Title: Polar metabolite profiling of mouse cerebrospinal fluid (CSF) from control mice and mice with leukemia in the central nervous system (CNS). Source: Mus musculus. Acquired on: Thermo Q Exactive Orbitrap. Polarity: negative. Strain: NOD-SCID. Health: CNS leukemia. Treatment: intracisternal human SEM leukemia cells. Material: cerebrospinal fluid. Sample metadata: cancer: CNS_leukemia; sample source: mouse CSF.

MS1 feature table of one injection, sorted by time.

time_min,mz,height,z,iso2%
11.78,383.064,9.4e5,1,-
11.78,419.069,6.1e5,-,-
11.78,154.996,5.7e5,-,-
11.78,135.986,5.4e5,-,-
11.78,396.047,4.9e5,-,-
11.78,485.060,4.8e5,-,-
11.78,345.047,4.0e5,-,-
11.79,397.044,2.2e6,1,-
11.79,365.055,4.8e5,-,-
11.80,263.041,1.7e6,1,-
11.80,443.014,1.6e6,1,-
11.80,424.055,1.6e6,1,-
11.80,481.065,6.0e5,1,-
11.80,349.078,5.6e5,-,-
11.80,191.037,4.4e5,-,-
11.80,168.030,4.0e5,-,-
11.82,336.058,2.9e6,-,-
11.82,497.060,1.3e6,1,-
11.82,403.053,1.2e6,1,-
11.83,170.010,1.5e6,-,-
11.83,235.027,1.5e6,-,-
11.83,337.041,1.4e6,1,-
11.83,135.025,9.3e5,-,-
11.83,323.975,6.3e5,1,-
11.83,233.030,6.1e5,-,-
11.83,271.010,5.5e5,-,-
11.83,132.030,4.8e5,-,-
11.83,327.037,4.4e5,-,-
11.83,144.997,4.3e5,-,-
11.83,450.089,4.0e5,-,-
11.85,304.000,3.2e6,-,-
11.85,262.025,1.0e6,-,-
11.86,263.022,4.2e6,1,-
11.86,245.011,2.6e6,-,-
11.86,110.970,1.3e6,-,-
11.86,245.031,9.5e5,-,-
11.86,161.026,8.8e5,-,-
11.86,158.010,7.5e5,-,-
11.86,416.944,6.9e5,-,-
11.86,377.016,6.2e5,-,-
